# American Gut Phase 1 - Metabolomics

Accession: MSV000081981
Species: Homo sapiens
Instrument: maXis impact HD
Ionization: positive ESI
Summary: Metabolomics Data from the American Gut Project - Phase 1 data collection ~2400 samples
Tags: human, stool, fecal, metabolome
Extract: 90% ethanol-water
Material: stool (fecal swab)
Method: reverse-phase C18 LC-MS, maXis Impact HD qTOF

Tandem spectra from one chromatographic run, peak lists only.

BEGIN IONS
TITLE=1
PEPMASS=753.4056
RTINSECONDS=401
753.402 999
751.422 545
693.387 267
751.515 255
633.355 194
169.104 143
513.329 138
691.412 131
215.177 129
311.277 126
454.295 124
571.368 124
631.400 121
573.335 119
574.348 119
750.396 116
321.238 104
693.305 99
END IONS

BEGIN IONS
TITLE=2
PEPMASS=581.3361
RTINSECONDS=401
581.333 999
579.348 390
521.306 255
461.291 137
522.312 128
401.269 120
163.148 116
399.245 96
402.255 92
579.256 86
574.370 79
313.187 75
467.227 73
519.329 71
459.283 69
144.077 65
227.203 65
281.131 65
END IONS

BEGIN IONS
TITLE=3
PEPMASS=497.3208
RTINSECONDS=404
495.293 999
497.321 576
133.087 294
89.061 267
375.254 164
435.273 125
395.725 124
315.236 101
177.111 90
395.228 86
188.104 84
486.335 78
271.265 75
232.129 66
151.147 59
210.116 59
494.332 55
436.278 51
END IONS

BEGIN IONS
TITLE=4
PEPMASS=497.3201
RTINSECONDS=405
497.320 999
495.292 839
89.062 202
435.274 171
188.108 130
375.252 126
177.115 113
133.087 96
395.222 96
210.117 86
123.117 78
486.835 78
494.318 76
254.144 65
486.328 63
315.233 52
87.046 50
437.221 49
END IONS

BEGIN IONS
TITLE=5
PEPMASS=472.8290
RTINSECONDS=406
133.087 999
419.239 656
363.169 624
144.077 557
373.214 520
251.045 515
89.062 510
307.116 489
362.230 468
464.315 448
232.131 427
85.102 390
221.145 364
177.114 359
293.248 349
166.088 343
298.169 343
471.327 317
END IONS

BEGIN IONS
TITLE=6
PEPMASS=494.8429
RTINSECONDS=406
89.061 999
435.270 672
493.317 641
133.084 505
494.839 322
486.333 318
298.174 251
177.109 231
419.232 223
395.207 219
436.269 215
317.288 191
413.652 183
102.067 175
155.097 175
183.213 167
210.069 159
375.243 159
END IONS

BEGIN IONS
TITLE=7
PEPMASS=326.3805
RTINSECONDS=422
326.378 999
186.221 103
77.087 17
187.223 13
311.291 10
275.040 8
324.370 8
312.123 7
END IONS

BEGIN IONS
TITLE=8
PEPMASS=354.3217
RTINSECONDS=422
331.305 999
117.073 598
332.305 486
313.289 355
349.328 336
185.156 290
126.953 261
296.290 252
206.195 224
151.110 215
127.116 205
338.352 205
350.157 205
131.086 196
265.110 168
333.299 168
352.305 159
295.282 149
END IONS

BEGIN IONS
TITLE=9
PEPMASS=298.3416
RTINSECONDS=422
186.222 999
158.191 677
256.262 289
97.098 281
201.864 256
95.082 223
184.074 223
149.129 198
256.146 198
224.904 182
249.882 182
195.122 173
167.146 165
184.205 165
252.876 157
258.288 157
281.052 140
255.994 132
END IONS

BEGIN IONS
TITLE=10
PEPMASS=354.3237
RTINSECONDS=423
331.302 999
332.311 515
338.340 414
313.279 359
349.310 351
77.005 312
147.084 289
295.285 226
97.046 211
172.120 211
125.126 203
164.962 195
149.133 180
163.102 164
206.994 164
247.884 156
219.185 133
314.237 133
END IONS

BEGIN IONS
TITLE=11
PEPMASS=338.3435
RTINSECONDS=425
338.344 999
321.305 211
197.196 128
137.134 112
184.173 109
212.201 109
125.019 102
198.191 96
299.783 96
191.180 93
267.882 93
169.123 86
223.070 86
99.084 83
180.093 83
214.869 83
121.101 77
142.123 77
END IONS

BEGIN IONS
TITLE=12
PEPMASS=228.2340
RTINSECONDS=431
228.233 999
97.102 111
97.085 75
154.055 65
END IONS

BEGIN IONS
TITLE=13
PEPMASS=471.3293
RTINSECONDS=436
471.329 999
458.942 49
469.227 37
413.316 33
173.083 31
366.320 30
159.985 26
82.062 24
363.173 24
316.282 23
253.103 22
271.115 22
414.330 21
159.079 19
322.220 19
469.380 19
174.859 16
END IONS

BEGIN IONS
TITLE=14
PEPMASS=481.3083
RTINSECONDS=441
481.307 999
283.265 552
89.062 434
133.087 357
479.390 354
284.268 165
479.335 143
87.043 118
196.767 110
145.087 96
386.319 96
286.280 93
99.110 88
171.977 85
284.165 82
439.177 82
283.170 77
142.160 74
END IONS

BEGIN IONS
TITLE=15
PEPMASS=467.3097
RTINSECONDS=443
467.306 999
133.085 404
89.061 296
283.263 283
124.081 140
188.104 137
456.819 127
182.058 121
75.057 118
155.097 115
159.094 99
134.087 89
135.099 89
351.213 89
360.050 89
421.345 86
177.117 83
412.307 80
END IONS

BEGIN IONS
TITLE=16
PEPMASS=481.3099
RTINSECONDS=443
481.307 999
283.262 203
284.268 106
89.058 74
479.309 65
102.069 61
221.140 61
124.083 50
285.264 49
427.333 49
386.093 47
97.068 46
144.078 46
232.130 46
291.253 45
346.337 42
147.096 40
437.766 38
END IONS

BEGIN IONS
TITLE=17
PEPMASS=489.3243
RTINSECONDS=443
489.322 999
133.086 181
188.105 175
373.210 152
124.085 138
487.356 121
329.704 116
177.171 113
478.337 110
101.059 107
83.086 99
289.161 99
177.115 96
228.123 93
486.848 87
377.227 85
283.262 79
90.065 73
END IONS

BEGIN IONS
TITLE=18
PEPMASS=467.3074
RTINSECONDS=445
467.309 999
239.148 153
85.101 134
89.061 134
283.259 113
351.212 95
152.830 90
456.336 90
144.069 84
351.703 75
99.116 71
254.154 69
456.820 69
166.093 67
426.741 67
175.108 63
249.194 63
283.180 63
END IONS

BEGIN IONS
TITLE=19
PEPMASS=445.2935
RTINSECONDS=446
445.298 999
89.061 429
443.335 238
133.084 171
177.115 157
427.365 130
443.300 120
437.133 95
102.067 88
402.031 83
124.080 81
237.146 78
155.095 76
329.190 76
147.082 73
137.059 71
175.106 69
189.023 69
END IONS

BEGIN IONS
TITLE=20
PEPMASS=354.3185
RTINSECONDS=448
331.299 999
313.286 215
333.315 180
354.319 161
99.063 155
113.080 114
332.306 111
97.045 99
195.212 99
139.072 96
131.092 93
178.140 93
229.198 87
76.999 84
95.011 84
145.105 75
349.300 75
117.070 72
END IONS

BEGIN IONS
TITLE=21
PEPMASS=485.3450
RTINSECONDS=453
485.346 999
483.409 91
120.085 85
425.941 82
177.113 75
482.302 75
482.403 75
483.263 69
119.089 66
209.115 66
341.995 66
455.297 66
336.326 63
274.269 60
478.768 60
245.197 57
END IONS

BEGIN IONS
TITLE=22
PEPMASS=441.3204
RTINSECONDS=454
441.319 999
438.495 110
425.329 101
245.231 87
341.267 78
287.178 64
439.310 58
146.058 52
184.888 49
389.284 49
END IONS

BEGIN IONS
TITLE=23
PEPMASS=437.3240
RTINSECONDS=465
98.984 999
437.327 558
267.170 72
435.266 42
END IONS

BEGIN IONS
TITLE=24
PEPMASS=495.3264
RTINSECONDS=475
495.322 999
311.296 637
133.086 292
129.956 169
89.058 153
221.140 139
199.125 116
124.081 110
419.830 103
123.122 96
177.108 90
98.986 86
317.322 83
87.041 80
351.223 80
377.210 80
303.225 70
311.133 70
END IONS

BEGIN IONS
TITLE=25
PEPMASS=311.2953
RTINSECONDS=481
311.300 999
170.059 169
124.128 148
150.133 132
309.291 103
130.122 95
275.193 95
88.074 90
97.106 86
268.300 82
262.848 78
309.131 74
END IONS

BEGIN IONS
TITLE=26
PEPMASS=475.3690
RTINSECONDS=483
311.296 999
98.984 225
312.303 192
472.332 146
209.101 104
435.361 95
473.355 88
246.134 77
363.171 69
127.143 64
210.102 64
311.236 64
129.064 62
419.228 62
150.946 60
173.156 60
259.121 53
310.071 53
END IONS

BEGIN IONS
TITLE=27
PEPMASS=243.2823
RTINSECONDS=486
243.283 999
85.101 398
83.040 124
137.133 75
END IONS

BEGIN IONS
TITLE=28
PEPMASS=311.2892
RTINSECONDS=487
311.294 999
309.314 88
116.109 83
254.248 81
271.267 58
270.280 52
81.072 44
203.098 44
309.137 44
295.143 38
309.281 38
END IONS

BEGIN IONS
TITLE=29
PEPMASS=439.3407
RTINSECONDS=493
439.341 999
98.985 130
259.179 31
437.200 27
221.965 26
185.177 26
110.127 25
421.316 22
437.354 21
173.126 20
228.951 20
118.998 19
409.750 19
284.240 19
151.148 17
283.326 17
255.121 16
316.181 16
END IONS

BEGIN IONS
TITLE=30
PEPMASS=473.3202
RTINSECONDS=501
361.193 999
473.324 950
249.066 698
417.254 649
362.195 502
305.133 401
471.324 330
418.262 221
98.985 183
250.073 176
388.272 123
363.192 114
306.146 105
165.091 96
251.061 85
140.066 82
417.204 82
457.376 80
END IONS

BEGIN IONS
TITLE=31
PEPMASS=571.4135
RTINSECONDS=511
569.403 999
115.111 256
568.569 220
557.453 187
568.508 138
569.570 128
88.051 122
87.040 118
175.138 112
419.776 108
99.085 105
177.161 102
185.132 102
154.110 95
149.133 92
217.099 92
85.099 89
135.083 89
END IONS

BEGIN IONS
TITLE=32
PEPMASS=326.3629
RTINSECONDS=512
186.221 999
284.291 208
307.132 139
271.085 135
155.091 132
251.000 121
126.093 104
135.112 101
114.093 90
90.976 87
164.926 87
184.208 87
285.277 83
310.356 76
129.064 69
187.222 66
324.341 66
174.987 59
END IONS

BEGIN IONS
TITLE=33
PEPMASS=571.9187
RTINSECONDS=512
569.403 999
81.031 226
173.154 207
200.129 173
117.090 149
330.752 146
214.163 135
101.099 130
233.178 114
335.710 104
352.270 101
289.254 98
115.114 93
243.178 90
530.100 90
557.456 90
133.093 88
289.219 88
END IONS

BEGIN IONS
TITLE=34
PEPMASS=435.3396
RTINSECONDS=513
98.985 999
116.995 124
267.173 114
433.290 45
END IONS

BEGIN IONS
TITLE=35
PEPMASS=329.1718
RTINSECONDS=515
327.379 999
166.098 85
187.223 80
327.177 54
310.299 49
311.197 45
284.112 42
END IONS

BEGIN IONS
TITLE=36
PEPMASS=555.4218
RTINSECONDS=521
555.427 999
553.323 132
281.272 127
384.755 111
553.356 111
536.520 98
530.870 95
203.149 85
392.181 82
496.889 82
234.048 80
161.118 74
203.123 74
530.655 69
91.057 66
89.061 64
388.963 64
282.282 61
END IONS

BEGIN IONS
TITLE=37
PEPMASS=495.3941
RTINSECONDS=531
98.983 999
435.360 161
267.172 105
80.975 81
187.035 67
268.191 50
457.286 49
231.095 41
458.340 41
END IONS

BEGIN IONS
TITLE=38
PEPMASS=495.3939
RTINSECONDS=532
98.984 999
435.363 327
493.553 122
175.134 104
268.178 104
241.184 101
294.159 101
267.166 92
227.206 86
116.995 83
441.850 83
178.115 77
436.347 77
453.312 77
85.103 74
478.299 71
157.137 68
118.993 65
END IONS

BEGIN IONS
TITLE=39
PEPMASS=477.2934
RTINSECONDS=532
98.985 999
267.174 254
435.364 235
116.995 166
421.234 105
436.360 97
309.105 75
477.295 56
137.015 54
365.156 48
433.363 45
437.370 44
268.145 43
END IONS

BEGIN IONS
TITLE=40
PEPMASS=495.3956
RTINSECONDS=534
98.984 999
267.176 130
435.366 81
116.992 75
493.375 61
457.356 52
436.355 48
353.118 43
99.081 42
END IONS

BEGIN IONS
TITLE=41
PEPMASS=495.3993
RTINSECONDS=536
98.984 999
435.361 298
267.172 139
493.221 91
116.993 80
133.088 80
457.344 80
436.367 60
495.404 56
329.753 54
99.077 48
191.123 41
261.142 41
END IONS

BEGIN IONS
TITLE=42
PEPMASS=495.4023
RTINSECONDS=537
98.984 999
435.360 215
267.173 154
436.369 135
116.998 67
457.339 60
285.182 57
375.249 57
80.973 52
100.993 52
137.010 51
END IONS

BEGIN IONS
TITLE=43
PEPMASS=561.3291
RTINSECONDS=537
310.313 999
282.279 959
559.383 216
561.323 188
124.086 179
327.332 147
281.296 139
283.281 106
311.316 95
559.471 92
309.324 87
299.299 80
END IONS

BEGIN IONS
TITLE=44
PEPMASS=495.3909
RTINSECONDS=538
98.984 999
435.365 177
267.173 141
457.339 65
268.176 60
116.991 51
493.227 49
END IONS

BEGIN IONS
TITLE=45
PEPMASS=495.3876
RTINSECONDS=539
98.984 999
435.359 231
267.170 141
116.993 140
285.181 57
436.361 53
457.326 43
END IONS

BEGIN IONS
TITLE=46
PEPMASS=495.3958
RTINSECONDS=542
98.984 999
435.366 154
267.171 144
457.347 109
493.553 104
493.226 71
436.362 68
117.000 62
257.255 49
87.043 45
133.083 45
268.166 45
100.989 42
END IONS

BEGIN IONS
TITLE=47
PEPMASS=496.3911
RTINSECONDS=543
98.984 999
435.357 224
494.569 171
116.997 80
457.341 59
453.120 52
357.240 44
261.157 43
300.997 41
227.195 40
END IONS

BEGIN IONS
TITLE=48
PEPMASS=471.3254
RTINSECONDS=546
471.326 999
98.989 119
465.561 110
468.310 81
469.308 81
240.150 78
469.274 72
123.009 69
268.267 69
276.196 69
428.264 69
208.962 63
325.937 63
468.422 54
214.021 51
329.273 48
END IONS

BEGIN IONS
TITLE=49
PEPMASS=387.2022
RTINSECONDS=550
387.198 999
385.253 227
341.197 189
339.348 83
216.926 80
327.256 77
174.986 67
315.104 67
287.148 64
343.113 61
339.311 58
81.034 54
END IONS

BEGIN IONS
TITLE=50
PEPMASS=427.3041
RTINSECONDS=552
427.303 999
165.088 149
167.075 131
407.361 108
385.891 92
115.055 90
193.092 90
425.265 82
175.077 80
227.142 80
133.102 69
179.067 67
258.245 67
327.274 67
161.057 64
301.186 62
410.304 62
151.070 59
END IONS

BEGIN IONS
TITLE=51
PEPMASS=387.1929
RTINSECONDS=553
387.199 999
385.260 249
225.039 131
313.240 104
135.035 98
157.083 95
227.086 90
186.047 87
174.138 73
180.917 67
339.354 64
343.173 64
341.198 53
385.192 50
217.064 45
END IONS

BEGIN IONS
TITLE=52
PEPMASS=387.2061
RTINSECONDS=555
385.255 999
385.289 508
283.145 377
341.124 311
341.188 287
385.093 254
272.997 237
125.087 221
371.223 221
339.341 213
133.082 188
369.394 188
226.048 180
124.067 172
163.141 172
338.336 164
223.062 156
358.347 156
END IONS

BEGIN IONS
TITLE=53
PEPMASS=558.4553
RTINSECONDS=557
124.085 999
87.044 401
555.418 218
556.360 218
556.397 214
556.530 205
198.778 179
357.212 170
422.385 170
280.268 148
151.149 144
299.306 144
541.392 144
204.136 140
556.893 140
516.328 126
233.064 122
282.279 122
END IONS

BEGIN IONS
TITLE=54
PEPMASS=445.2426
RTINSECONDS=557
445.242 999
443.332 808
443.261 120
399.220 114
225.046 111
400.257 111
227.068 108
437.908 102
201.113 89
343.204 89
412.927 74
165.080 68
277.137 65
443.202 65
191.101 59
169.109 52
442.438 49
END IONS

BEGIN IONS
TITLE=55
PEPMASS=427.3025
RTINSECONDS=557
427.305 999
165.091 112
175.073 64
425.419 64
162.067 62
338.288 62
425.246 62
219.106 57
325.193 57
239.994 50
366.243 50
205.114 43
253.976 43
365.253 43
343.257 38
425.494 38
END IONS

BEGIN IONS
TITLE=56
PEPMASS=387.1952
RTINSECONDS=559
387.199 999
385.252 324
385.343 177
326.333 130
341.185 113
339.342 107
368.391 93
178.168 87
368.275 84
117.019 58
328.215 58
118.935 52
END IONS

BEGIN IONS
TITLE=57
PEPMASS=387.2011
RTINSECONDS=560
387.199 999
385.247 318
339.344 138
117.099 97
135.114 67
355.233 67
257.141 65
385.097 65
283.261 58
341.201 51
205.192 48
385.196 46
385.334 42
END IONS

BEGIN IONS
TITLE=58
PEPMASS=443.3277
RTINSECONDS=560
399.240 999
162.905 977
440.517 977
341.185 888
305.175 844
149.076 688
349.113 644
121.024 621
225.047 577
157.106 533
149.047 511
345.189 511
399.205 511
441.508 511
186.178 466
209.010 466
247.049 466
441.725 444
END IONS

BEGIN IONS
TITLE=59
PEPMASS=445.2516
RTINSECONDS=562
443.336 999
400.242 212
173.124 136
399.212 126
243.094 116
228.071 111
317.763 91
426.097 91
443.543 91
END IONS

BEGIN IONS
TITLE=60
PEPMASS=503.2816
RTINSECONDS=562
503.281 999
501.340 489
457.284 211
236.198 107
261.024 95
263.134 89
257.225 82
500.349 79
291.283 76
389.180 76
153.089 73
342.157 73
457.197 70
285.762 67
334.094 67
460.281 64
501.290 64
246.833 61
END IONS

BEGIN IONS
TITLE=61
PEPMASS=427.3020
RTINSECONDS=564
427.304 999
425.322 87
93.075 83
425.482 71
137.099 55
191.178 55
296.113 53
102.096 39
409.422 37
284.335 34
389.224 32
424.455 32
END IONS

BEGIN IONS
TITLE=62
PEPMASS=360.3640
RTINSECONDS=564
360.366 999
268.296 154
358.374 138
339.060 101
314.202 72
161.062 70
358.279 68
91.053 61
279.196 61
358.147 61
101.070 59
190.904 54
265.192 54
243.127 51
193.086 44
315.267 44
340.294 44
300.058 42
END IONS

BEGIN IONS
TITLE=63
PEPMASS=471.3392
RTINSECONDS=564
410.232 999
101.067 971
307.109 860
153.104 805
89.108 749
147.118 694
469.406 666
469.311 638
423.354 583
468.326 583
98.985 555
469.235 500
363.184 472
117.067 444
END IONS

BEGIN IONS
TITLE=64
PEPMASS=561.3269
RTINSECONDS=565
561.325 999
559.379 770
282.281 584
124.087 533
310.310 329
559.514 225
515.310 100
310.363 93
311.314 90
87.042 88
559.240 79
177.110 76
176.133 74
309.348 72
327.341 70
175.150 67
309.320 65
345.196 63
END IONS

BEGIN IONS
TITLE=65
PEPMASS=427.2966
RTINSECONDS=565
136.084 999
425.501 894
146.912 789
367.205 762
227.141 683
191.075 657
108.044 631
425.355 552
249.182 500
382.101 500
422.903 500
425.231 500
381.330 473
383.239 473
424.493 473
165.085 447
END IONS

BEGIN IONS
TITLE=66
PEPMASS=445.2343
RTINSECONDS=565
443.335 999
443.293 609
443.260 154
206.131 120
341.200 120
196.957 116
267.182 113
398.325 106
353.243 92
159.007 86
334.104 79
399.242 79
322.247 75
432.185 68
107.965 62
299.144 62
END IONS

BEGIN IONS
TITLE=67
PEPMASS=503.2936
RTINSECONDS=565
501.341 999
399.230 384
434.784 364
499.779 343
146.972 333
366.908 303
176.175 293
333.208 283
202.039 263
300.133 212
458.281 212
165.163 202
303.143 192
399.179 192
438.966 192
441.318 192
261.170 182
END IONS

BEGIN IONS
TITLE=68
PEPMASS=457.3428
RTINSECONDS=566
457.336 999
301.099 68
186.123 54
153.003 53
421.432 51
455.325 51
438.437 48
227.210 45
133.086 40
125.129 39
440.287 37
411.278 33
127.032 30
415.240 30
455.425 26
END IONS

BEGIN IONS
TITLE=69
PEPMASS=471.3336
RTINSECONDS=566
471.329 999
469.323 166
137.004 129
468.815 93
469.246 93
284.172 85
307.030 76
175.116 73
201.123 70
311.183 67
427.269 67
191.129 64
353.166 64
468.982 64
140.940 61
301.224 61
302.969 58
425.302 53
END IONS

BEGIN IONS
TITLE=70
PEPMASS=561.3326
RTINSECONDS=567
561.326 999
559.386 929
282.279 552
124.087 542
559.514 326
310.309 277
125.093 119
299.315 105
458.283 84
349.141 79
317.190 77
283.278 70
400.238 70
190.905 68
249.931 68
327.354 68
411.272 65
485.294 65
END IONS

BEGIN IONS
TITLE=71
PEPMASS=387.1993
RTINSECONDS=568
387.202 999
385.260 178
241.910 64
341.198 62
385.163 62
385.357 53
295.189 51
159.113 44
182.841 44
264.907 42
369.390 42
152.151 40
201.092 40
338.355 40
342.775 35
368.388 33
END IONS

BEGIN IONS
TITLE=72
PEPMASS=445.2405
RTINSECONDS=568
445.237 999
443.333 629
443.296 430
399.227 109
107.969 76
193.066 69
133.084 64
353.235 59
117.091 55
215.142 52
284.278 50
362.192 47
341.178 43
END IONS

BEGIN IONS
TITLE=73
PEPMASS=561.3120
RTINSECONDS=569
559.374 999
282.280 661
310.313 440
124.087 395
559.518 356
190.903 149
299.302 147
559.301 89
515.313 87
516.331 87
327.330 84
125.091 62
175.133 62
558.370 62
294.147 60
303.221 60
391.137 60
415.993 60
END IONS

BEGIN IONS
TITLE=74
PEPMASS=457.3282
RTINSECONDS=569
399.298 999
118.085 965
455.228 723
211.986 655
286.996 620
289.153 620
80.946 586
455.278 551
END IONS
